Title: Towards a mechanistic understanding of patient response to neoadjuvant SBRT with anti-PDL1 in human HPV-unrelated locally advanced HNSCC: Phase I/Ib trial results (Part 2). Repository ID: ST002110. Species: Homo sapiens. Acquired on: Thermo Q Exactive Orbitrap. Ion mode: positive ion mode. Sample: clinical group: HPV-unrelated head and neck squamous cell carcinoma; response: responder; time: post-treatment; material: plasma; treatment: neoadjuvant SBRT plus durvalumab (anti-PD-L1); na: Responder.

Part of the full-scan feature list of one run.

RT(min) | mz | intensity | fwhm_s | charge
0.10 | 140.986 | 2.3e6 | 10 | -
0.22 | 140.986 | 2.2e6 | 10 | -
0.36 | 131.534 | 5.6e5 | 15 | -
0.46 | 140.986 | 2.1e6 | 10 | -
0.56 | 190.979 | 1.9e6 | 2 | 1
0.56 | 149.953 | 1.1e6 | 2 | -
0.56 | 194.975 | 6.8e5 | 2 | -
0.56 | 151.950 | 6.0e5 | 2 | -
0.56 | 124.041 | 7.2e5 | 1 | -
0.57 | 185.023 | 8.8e5 | 3 | -
0.58 | 141.051 | 1.9e6 | 3 | 1
0.58 | 94.547 | 1.6e6 | 3 | -
0.58 | 169.046 | 8.2e5 | 3 | 1
0.58 | 74.531 | 6.8e5 | 3 | -
0.58 | 118.035 | 5.8e5 | 3 | 1
0.58 | 146.030 | 5.5e5 | 3 | 1
0.58 | 91.542 | 4.8e5 | 3 | -
0.58 | 151.035 | 3.3e7 | 3 | 1
0.58 | 128.019 | 9.2e6 | 3 | 1
0.58 | 152.036 | 3.6e6 | 3 | 1
0.58 | 280.993 | 3.3e6 | 3 | 1
0.58 | 164.067 | 2.5e6 | 3 | 1
0.58 | 265.015 | 2.2e6 | 2 | 1
0.58 | 257.977 | 1.9e6 | 3 | 1
0.58 | 241.999 | 1.3e6 | 2 | 1
0.58 | 141.006 | 1.0e6 | 2 | 1
0.58 | 369.924 | 9.8e5 | 3 | 1
0.58 | 270.964 | 5.9e5 | 2 | -
0.58 | 74.032 | 5.4e5 | 3 | -
0.59 | 94.045 | 3.3e7 | 3 | 1
0.59 | 123.040 | 1.9e7 | 3 | 1
0.59 | 110.009 | 5.0e6 | 3 | 1
0.59 | 95.044 | 4.9e6 | 3 | -
0.59 | 239.966 | 4.6e6 | 3 | 1
0.59 | 100.024 | 3.7e6 | 3 | 1
0.59 | 94.545 | 3.0e6 | 3 | -
0.59 | 82.014 | 2.3e6 | 3 | 1
0.59 | 124.041 | 2.2e6 | 3 | 1
0.59 | 192.062 | 1.5e6 | 3 | -
0.59 | 129.020 | 1.1e6 | 3 | 1
0.59 | 111.009 | 5.0e5 | 3 | -
0.60 | 102.034 | 5.3e7 | 4 | 1
0.60 | 167.013 | 3.9e7 | 3 | 1
0.60 | 125.986 | 3.7e7 | 3 | 1
0.60 | 82.537 | 2.8e7 | 3 | 1
0.60 | 143.997 | 1.3e7 | 3 | 1
0.60 | 255.944 | 5.6e6 | 3 | 1
0.60 | 73.532 | 5.2e6 | 3 | -
0.60 | 102.535 | 4.3e6 | 4 | -
0.60 | 122.547 | 4.2e6 | 4 | -
0.60 | 83.536 | 4.1e6 | 3 | -
0.60 | 84.960 | 4.0e6 | 3 | -
0.60 | 83.037 | 3.5e6 | 3 | -
0.60 | 102.970 | 1.9e6 | 3 | -
0.60 | 232.928 | 1.6e6 | 3 | -
0.60 | 83.039 | 1.6e6 | 3 | -
0.60 | 82.022 | 1.5e6 | 3 | -
0.60 | 214.917 | 1.4e6 | 3 | -
0.60 | 216.950 | 1.1e6 | 3 | -
0.60 | 120.981 | 9.3e5 | 3 | -
0.60 | 71.029 | 8.2e5 | 3 | -
0.60 | 102.533 | 7.0e5 | 4 | -
0.60 | 171.006 | 6.8e5 | 3 | -
0.60 | 385.902 | 6.8e5 | 3 | -
0.60 | 129.979 | 6.6e5 | 3 | -
0.60 | 90.526 | 5.6e7 | 4 | 1
0.60 | 81.520 | 2.3e7 | 3 | -
0.60 | 79.018 | 9.5e6 | 4 | -
0.60 | 70.013 | 9.0e6 | 3 | -
0.60 | 97.991 | 8.8e6 | 3 | 1
0.60 | 139.018 | 6.7e6 | 4 | 1
0.60 | 91.027 | 3.7e6 | 3 | -
0.60 | 208.039 | 2.7e6 | 3 | 1
0.60 | 296.970 | 2.1e6 | 3 | 1
0.60 | 147.113 | 2.0e6 | 3 | -
0.60 | 116.002 | 1.4e6 | 4 | -
0.60 | 130.086 | 9.5e5 | 3 | -
0.60 | 266.927 | 9.1e5 | 2 | -
0.60 | 273.954 | 7.9e5 | 3 | 1
0.60 | 307.953 | 7.2e5 | 2 | -
0.60 | 133.097 | 7.0e5 | 3 | -
0.60 | 91.024 | 5.2e5 | 3 | -
0.60 | 100.033 | 5.1e5 | 4 | -
0.61 | 99.531 | 7.8e6 | 4 | -
0.61 | 350.892 | 1.8e6 | 2 | -
0.61 | 88.023 | 1.7e6 | 4 | -
0.61 | 282.905 | 1.7e6 | 2 | -
0.61 | 418.879 | 1.3e6 | 1 | -
0.61 | 334.914 | 1.3e6 | 1 | -
0.61 | 402.902 | 8.4e5 | 1 | -
0.61 | 323.931 | 7.8e5 | 2 | -
0.61 | 470.889 | 5.7e5 | 1 | -
0.61 | 220.934 | 8.4e6 | 2 | 1
0.61 | 152.947 | 2.3e6 | 2 | -
0.61 | 193.974 | 2.0e6 | 2 | -
0.61 | 204.957 | 1.5e6 | 2 | 1
0.61 | 340.931 | 1.2e6 | 2 | 1
0.61 | 486.866 | 9.1e5 | 1 | -
0.61 | 170.958 | 6.7e5 | 2 | -
0.61 | 554.854 | 6.2e5 | 2 | -
0.61 | 622.842 | 5.5e5 | 2 | -
0.61 | 690.829 | 4.9e5 | 1 | -
0.61 | 538.877 | 4.8e5 | 1 | -
0.62 | 288.921 | 1.0e7 | 2 | 1
0.62 | 111.039 | 6.0e6 | 4 | -
0.62 | 356.909 | 3.9e6 | 2 | 1
0.62 | 424.896 | 3.8e6 | 2 | 1
0.62 | 272.944 | 2.6e6 | 2 | 1
0.62 | 408.919 | 1.1e6 | 2 | 1
0.62 | 203.223 | 9.9e5 | 3 | 1
0.62 | 476.906 | 7.6e5 | 2 | 1
0.62 | 544.893 | 7.1e5 | 2 | 1
0.62 | 146.165 | 5.3e5 | 2 | -
0.62 | 612.881 | 5.3e5 | 2 | -
0.62 | 111.541 | 4.8e5 | 4 | -
0.62 | 492.883 | 2.6e6 | 2 | 1
0.62 | 560.871 | 2.3e6 | 2 | 1
0.62 | 628.858 | 2.0e6 | 2 | -
0.62 | 696.846 | 1.6e6 | 2 | -
0.62 | 764.833 | 1.3e6 | 2 | -
0.62 | 832.820 | 9.8e5 | 2 | -
0.62 | 270.977 | 6.1e5 | 3 | -
0.62 | 665.860 | 5.8e5 | 2 | -
0.62 | 900.808 | 5.6e5 | 2 | -
0.63 | 185.115 | 2.3e6 | 4 | 1
0.63 | 699.854 | 6.1e5 | 2 | -
0.63 | 733.848 | 4.9e5 | 2 | -
0.63 | 430.913 | 2.9e7 | 2 | 1
0.63 | 498.900 | 1.8e7 | 2 | 1
0.63 | 566.888 | 1.4e7 | 2 | 1
0.63 | 634.875 | 1.1e7 | 2 | 1
0.63 | 702.862 | 9.9e6 | 2 | 1
0.63 | 770.850 | 6.8e6 | 2 | 1
0.63 | 838.837 | 5.1e6 | 2 | 1
0.63 | 906.825 | 2.7e6 | 2 | 1
0.63 | 668.869 | 1.8e6 | 1 | -
0.63 | 736.856 | 1.5e6 | 2 | -
0.63 | 974.812 | 1.2e6 | 2 | -
0.63 | 600.881 | 1.2e6 | 2 | -
0.63 | 804.844 | 1.1e6 | 2 | -
0.63 | 191.076 | 1.0e6 | 3 | -
0.63 | 156.077 | 1.0e6 | 3 | -
0.63 | 872.831 | 7.9e5 | 2 | -
0.63 | 710.849 | 7.5e5 | 1 | -
0.63 | 301.141 | 7.1e5 | 4 | 1
0.63 | 676.856 | 6.9e5 | 2 | -
0.63 | 744.843 | 6.6e5 | 1 | -
0.63 | 854.811 | 6.6e5 | 1 | -
0.63 | 778.837 | 6.5e5 | 1 | -
0.63 | 177.061 | 6.4e5 | 2 | -
0.63 | 642.862 | 5.7e5 | 1 | -
0.63 | 812.831 | 5.3e5 | 1 | -
0.63 | 169.095 | 4.9e5 | 3 | -
0.64 | 226.951 | 1.5e8 | 2 | 1
0.64 | 90.977 | 8.0e7 | 3 | 1
0.64 | 158.964 | 4.0e7 | 2 | 1
0.64 | 362.926 | 3.1e7 | 2 | 1
0.64 | 242.925 | 1.5e7 | 2 | 1
0.64 | 294.938 | 1.4e7 | 2 | 1
0.64 | 175.119 | 8.4e6 | 2 | 1
0.64 | 378.900 | 3.9e6 | 2 | 1
0.64 | 446.887 | 3.3e6 | 2 | 1
0.64 | 219.083 | 2.2e6 | 2 | -
0.64 | 310.912 | 2.1e6 | 2 | -
0.64 | 514.874 | 2.1e6 | 2 | 1
0.64 | 197.101 | 2.1e6 | 2 | -
0.64 | 106.950 | 1.8e6 | 2 | -
0.64 | 582.862 | 1.7e6 | 2 | -
0.64 | 174.938 | 1.7e6 | 2 | -
0.64 | 650.849 | 1.5e6 | 2 | -
0.64 | 718.836 | 1.2e6 | 2 | 1
0.64 | 786.824 | 1.1e6 | 2 | -
0.64 | 132.003 | 1.0e6 | 2 | -
0.64 | 300.904 | 7.0e5 | 1 | -
0.64 | 697.848 | 5.7e5 | 1 | -
0.64 | 258.899 | 5.2e5 | 2 | -
0.64 | 254.899 | 5.1e5 | 1 | -
0.64 | 436.879 | 4.8e5 | 1 | -
0.64 | 556.859 | 3.3e6 | 2 | -
0.64 | 624.846 | 2.5e6 | 1 | -
0.64 | 692.834 | 2.4e6 | 1 | -
0.64 | 760.821 | 1.8e6 | 1 | -
0.64 | 828.808 | 1.2e6 | 1 | -
0.64 | 558.856 | 1.0e6 | 1 | -
0.64 | 626.844 | 8.6e5 | 1 | -
0.64 | 232.917 | 8.3e5 | 2 | -
0.64 | 896.796 | 8.1e5 | 1 | -
0.64 | 694.831 | 7.7e5 | 1 | -
0.65 | 216.923 | 3.1e7 | 1 | 1
0.65 | 352.897 | 7.7e6 | 1 | -
0.65 | 420.884 | 6.5e6 | 1 | -
0.65 | 232.896 | 4.5e6 | 1 | -
0.65 | 488.871 | 4.2e6 | 1 | -
0.65 | 410.856 | 2.9e6 | 1 | -
0.65 | 284.910 | 2.5e6 | 1 | -
0.65 | 354.894 | 2.3e6 | 1 | -
0.65 | 422.881 | 1.8e6 | 1 | -
0.65 | 234.894 | 1.6e6 | 1 | -
0.65 | 490.868 | 1.3e6 | 2 | -
0.65 | 480.840 | 1.3e6 | 1 | -
